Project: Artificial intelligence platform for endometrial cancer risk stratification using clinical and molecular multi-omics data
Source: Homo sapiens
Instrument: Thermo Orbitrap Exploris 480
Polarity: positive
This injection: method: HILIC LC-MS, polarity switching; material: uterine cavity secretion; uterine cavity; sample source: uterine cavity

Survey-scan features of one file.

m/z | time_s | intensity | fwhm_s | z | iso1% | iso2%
583.508 | 158 | 1.1e6 | 8 | - | - | -
846.540 | 158 | 1.1e6 | 8 | - | - | -
848.556 | 158 | 1.1e6 | 15 | 2 | 70 | -
230.175 | 158 | 8.1e5 | 23 | - | - | -
781.596 | 158 | 7.9e5 | 8 | - | - | -
88.076 | 158 | 6.3e5 | 6 | - | - | -
159.077 | 158 | 5.7e5 | 21 | - | - | -
828.554 | 158 | 4.6e6 | 8 | 1 | 51 | -
87.177 | 158 | 3.3e6 | 3 | - | - | -
200.237 | 158 | 2.0e6 | 5 | - | - | -
274.275 | 158 | 1.3e6 | 8 | - | - | -
86.729 | 158 | 1.2e6 | 5 | - | - | -
297.217 | 158 | 1.2e6 | 9 | - | - | -
711.070 | 158 | 1.1e6 | 12 | - | - | -
313.276 | 158 | 1.1e6 | 16 | - | - | -
379.249 | 158 | 9.2e5 | 11 | - | - | -
796.582 | 159 | 4.9e6 | 7 | 1 | 67 | -
844.526 | 159 | 1.6e6 | 7 | - | - | -
751.546 | 159 | 1.6e6 | 11 | - | - | -
746.511 | 159 | 1.6e6 | 7 | - | - | -
926.120 | 159 | 1.2e6 | 6 | - | - | -
526.395 | 159 | 7.0e6 | 10 | 1 | 34 | -
89.843 | 159 | 6.2e6 | 8 | - | - | -
90.067 | 159 | 5.8e6 | 10 | - | - | -
89.731 | 159 | 5.8e6 | 8 | - | - | -
724.528 | 159 | 5.4e6 | 12 | - | - | -
742.574 | 159 | 5.0e6 | 9 | - | - | -
89.955 | 159 | 3.3e6 | 9 | - | - | -
797.627 | 159 | 2.9e6 | 9 | - | - | -
90.179 | 159 | 2.8e6 | 10 | - | - | -
686.505 | 159 | 2.1e6 | 5 | - | - | -
794.570 | 159 | 1.8e6 | 6 | 1 | 51 | -
790.537 | 159 | 1.7e6 | 7 | - | - | -
85.399 | 159 | 1.6e6 | 8 | - | - | -
88.290 | 159 | 1.6e6 | 7 | - | - | -
800.578 | 159 | 1.2e6 | 7 | - | - | -
100.076 | 159 | 1.1e6 | 14 | - | - | -
175.087 | 159 | 1.0e6 | 32 | - | - | -
770.512 | 159 | 9.6e5 | 13 | - | - | -
422.327 | 159 | 7.0e5 | 11 | - | - | -
89.395 | 159 | 6.9e5 | 5 | - | - | -
837.565 | 160 | 4.1e6 | 9 | 2 | 102 | -
820.525 | 160 | 3.0e6 | 6 | 1 | 60 | -
792.551 | 160 | 2.1e6 | 9 | - | - | -
86.097 | 160 | 1.7e6 | 11 | - | - | -
596.383 | 160 | 1.7e6 | 14 | - | - | -
822.600 | 160 | 1.4e6 | 11 | - | - | -
715.065 | 160 | 1.3e6 | 7 | - | - | -
873.598 | 160 | 1.1e6 | 5 | - | - | -
802.535 | 160 | 9.8e5 | 7 | - | - | -
754.576 | 160 | 9.7e5 | 7 | - | - | -
334.148 | 160 | 8.8e5 | 12 | - | - | -
753.562 | 160 | 8.5e5 | 12 | - | - | -
361.274 | 160 | 8.1e5 | 5 | - | - | -
195.644 | 160 | 7.9e5 | 10 | - | - | -
740.464 | 161 | 6.8e6 | 10 | 1 | 36 | 15
778.538 | 161 | 3.1e6 | 9 | 1 | 53 | -
86.729 | 161 | 1.9e6 | 7 | - | - | -
772.523 | 161 | 8.8e5 | 9 | - | - | -
726.537 | 161 | 8.7e5 | 11 | - | - | -
401.346 | 161 | 6.2e6 | 15 | - | - | -
814.623 | 161 | 3.4e6 | 8 | - | - | -
743.578 | 161 | 3.0e6 | 7 | - | - | -
766.536 | 161 | 2.9e6 | 11 | 1 | 54 | -
407.337 | 161 | 2.1e6 | 18 | - | - | -
842.590 | 161 | 1.6e6 | 16 | - | - | -
564.723 | 161 | 1.6e6 | 10 | - | - | -
496.340 | 161 | 8.7e5 | 9 | - | - | -
859.578 | 162 | 3.5e6 | 7 | 1 | 51 | -
782.493 | 162 | 2.5e6 | 9 | - | - | -
798.599 | 162 | 2.1e6 | 9 | - | - | -
579.398 | 162 | 1.7e6 | 9 | - | - | -
822.534 | 162 | 1.4e6 | 7 | - | - | -
627.534 | 162 | 1.3e6 | 11 | - | - | -
788.522 | 162 | 9.6e5 | 5 | - | - | -
90.291 | 162 | 5.5e5 | 11 | - | - | -
768.552 | 163 | 4.7e6 | 7 | 1 | 57 | -
87.288 | 163 | 4.5e6 | 8 | - | - | -
87.401 | 163 | 4.0e6 | 8 | - | - | -
764.522 | 163 | 3.0e6 | 8 | - | - | -
716.554 | 163 | 2.4e6 | 10 | - | - | -
87.512 | 163 | 1.9e6 | 8 | - | - | -
817.579 | 163 | 1.9e6 | 11 | - | - | -
623.503 | 163 | 1.8e6 | 7 | - | - | -
625.518 | 163 | 1.3e6 | 9 | - | - | -
276.217 | 163 | 1.2e6 | 11 | - | - | -
895.608 | 163 | 1.1e6 | 9 | - | - | -
150.109 | 163 | 8.2e5 | 7 | - | - | -
133.050 | 163 | 7.1e5 | 8 | - | - | -
84.510 | 163 | 3.1e6 | 4 | - | - | -
172.206 | 163 | 2.1e6 | 5 | - | - | -
821.601 | 164 | 1.7e6 | 3 | - | - | -
194.139 | 164 | 1.1e6 | 12 | - | - | -
742.537 | 164 | 1.0e6 | 13 | - | - | -
267.059 | 165 | 3.3e6 | 8 | - | - | -
770.565 | 165 | 2.8e6 | 8 | 1 | 60 | -
765.525 | 165 | 1.6e6 | 9 | - | - | -
728.522 | 165 | 1.5e6 | 7 | - | - | -
600.502 | 165 | 9.7e5 | 9 | - | - | -
232.191 | 165 | 7.0e6 | 11 | 1 | 14 | -
744.590 | 165 | 6.0e6 | 8 | 1 | 39 | 27
245.077 | 165 | 5.3e6 | 10 | - | - | -
772.583 | 165 | 4.6e6 | 9 | - | - | -
84.510 | 165 | 4.5e6 | 5 | - | - | -
860.080 | 165 | 4.0e6 | 7 | - | - | -
773.588 | 165 | 3.7e6 | 7 | 1 | 36 | -
816.576 | 165 | 3.6e6 | 9 | - | - | -
398.326 | 165 | 3.2e6 | 22 | 1 | 22 | -
84.622 | 165 | 2.1e6 | 8 | - | - | -
84.062 | 165 | 2.0e6 | 8 | - | - | -
740.522 | 165 | 1.9e6 | 10 | 1 | 50 | -
599.503 | 165 | 1.5e6 | 9 | - | - | -
96.008 | 165 | 1.2e6 | 11 | - | - | -
579.732 | 165 | 1.2e6 | 5 | - | - | -
521.420 | 165 | 1.1e6 | 16 | 1 | 47 | -
952.678 | 165 | 1.1e6 | 6 | - | - | -
485.357 | 165 | 8.8e5 | 7 | - | - | -
89.060 | 165 | 8.5e5 | 12 | - | - | -
189.644 | 165 | 8.5e5 | 5 | - | - | -
458.326 | 165 | 7.4e5 | 5 | - | - | -
599.456 | 165 | 7.3e5 | 6 | - | - | -
575.467 | 165 | 7.1e5 | 7 | - | - | -
752.520 | 165 | 6.0e5 | 6 | - | - | -
784.490 | 166 | 3.9e6 | 15 | - | - | -
746.568 | 166 | 3.4e6 | 7 | 1 | 45 | -
183.051 | 166 | 2.4e6 | 9 | - | - | -
873.075 | 166 | 1.1e6 | 5 | - | - | -
239.176 | 166 | 9.2e5 | 5 | - | - | -
637.765 | 166 | 8.7e5 | 4 | - | - | -
818.588 | 166 | 8.0e5 | 7 | - | - | -
84.045 | 166 | 8.0e5 | 3 | - | - | -
125.071 | 166 | 7.3e5 | 11 | - | - | -
579.064 | 167 | 2.3e6 | 9 | - | - | -
796.525 | 167 | 2.0e6 | 7 | - | - | -
593.740 | 167 | 1.7e6 | 8 | - | - | -
188.201 | 167 | 1.2e6 | 5 | - | - | -
757.601 | 167 | 7.5e5 | 4 | - | - | -
743.542 | 167 | 5.7e5 | 5 | - | - | -
210.134 | 167 | 6.6e6 | 11 | - | - | -
744.553 | 167 | 5.4e6 | 7 | 1 | 44 | -
658.474 | 167 | 4.4e6 | 5 | 1 | 37 | 10
598.453 | 167 | 2.0e6 | 12 | - | - | -
237.135 | 167 | 1.2e6 | 11 | - | - | -
711.070 | 167 | 1.1e6 | 3 | - | - | -
718.575 | 167 | 9.9e5 | 9 | - | - | -
629.503 | 167 | 8.0e5 | 4 | - | - | -
81.507 | 167 | 7.6e5 | 7 | - | - | -
283.176 | 167 | 7.6e5 | 7 | - | - | -
240.233 | 167 | 6.4e5 | 11 | - | - | -
881.591 | 168 | 2.3e6 | 6 | 2 | 102 | -
339.047 | 168 | 2.0e6 | 19 | - | - | -
81.395 | 168 | 1.8e6 | 7 | - | - | -
785.494 | 168 | 1.6e6 | 11 | - | - | -
552.060 | 168 | 1.0e6 | 13 | - | - | -
87.044 | 168 | 9.8e5 | 22 | - | - | -
452.395 | 168 | 7.5e5 | 10 | - | - | -
551.062 | 168 | 7.4e5 | 5 | - | - | -
202.217 | 169 | 3.7e6 | 6 | 1 | 15 | -
801.582 | 169 | 1.4e6 | 7 | 1 | 47 | -
215.049 | 169 | 1.2e6 | 15 | - | - | -
917.622 | 169 | 8.7e5 | 5 | - | - | -
575.503 | 169 | 6.7e5 | 7 | - | - | -
718.537 | 169 | 1.6e6 | 6 | 1 | 38 | -
594.074 | 169 | 1.4e6 | 7 | - | - | -
824.578 | 169 | 1.3e6 | 12 | - | - | -
273.218 | 169 | 9.4e5 | 6 | - | - | -
175.087 | 169 | 8.1e5 | 9 | - | - | -
177.044 | 169 | 6.4e5 | 8 | - | - | -
706.538 | 170 | 3.9e6 | 6 | 1 | 41 | 10
798.566 | 170 | 3.1e6 | 7 | 1 | 51 | -
704.522 | 170 | 2.7e6 | 7 | 1 | 49 | -
790.558 | 170 | 2.2e6 | 8 | - | - | -
796.551 | 170 | 1.0e6 | 3 | - | - | -
720.552 | 170 | 7.7e5 | 3 | - | - | -
555.057 | 170 | 7.0e5 | 4 | - | - | -
585.476 | 170 | 6.2e5 | 3 | - | - | -
257.114 | 171 | 5.3e6 | 10 | - | - | -
814.559 | 171 | 2.8e6 | 11 | - | - | -
800.578 | 171 | 2.2e6 | 9 | - | - | -
822.562 | 171 | 7.0e5 | 6 | - | - | -
155.154 | 171 | 1.1e6 | 5 | - | - | -
436.775 | 171 | 1.0e6 | 3 | - | - | -
115.050 | 171 | 7.7e5 | 7 | - | - | -
235.175 | 171 | 6.3e5 | 3 | - | - | -
570.421 | 172 | 6.5e6 | 10 | 1 | 34 | -
244.180 | 172 | 1.9e6 | 7 | 2 | 47 | -
608.749 | 172 | 1.4e6 | 5 | - | - | -
503.410 | 172 | 6.6e5 | 7 | - | - | -
701.560 | 173 | 3.7e6 | 11 | 1 | 42 | -
772.549 | 173 | 3.1e6 | 6 | 1 | 47 | -
788.544 | 173 | 2.4e6 | 6 | 1 | 51 | -
840.574 | 173 | 2.2e6 | 12 | - | - | -
903.605 | 173 | 2.1e6 | 9 | 1 | 44 | -
703.575 | 173 | 1.7e6 | 13 | - | - | -
263.150 | 173 | 1.5e6 | 14 | - | - | -
169.134 | 173 | 9.0e5 | 8 | - | - | -
298.186 | 173 | 4.1e6 | 13 | - | - | -
129.066 | 173 | 1.8e6 | 40 | - | - | -
487.353 | 173 | 1.6e6 | 6 | 1 | 46 | -
110.035 | 173 | 1.1e6 | 4 | - | - | -
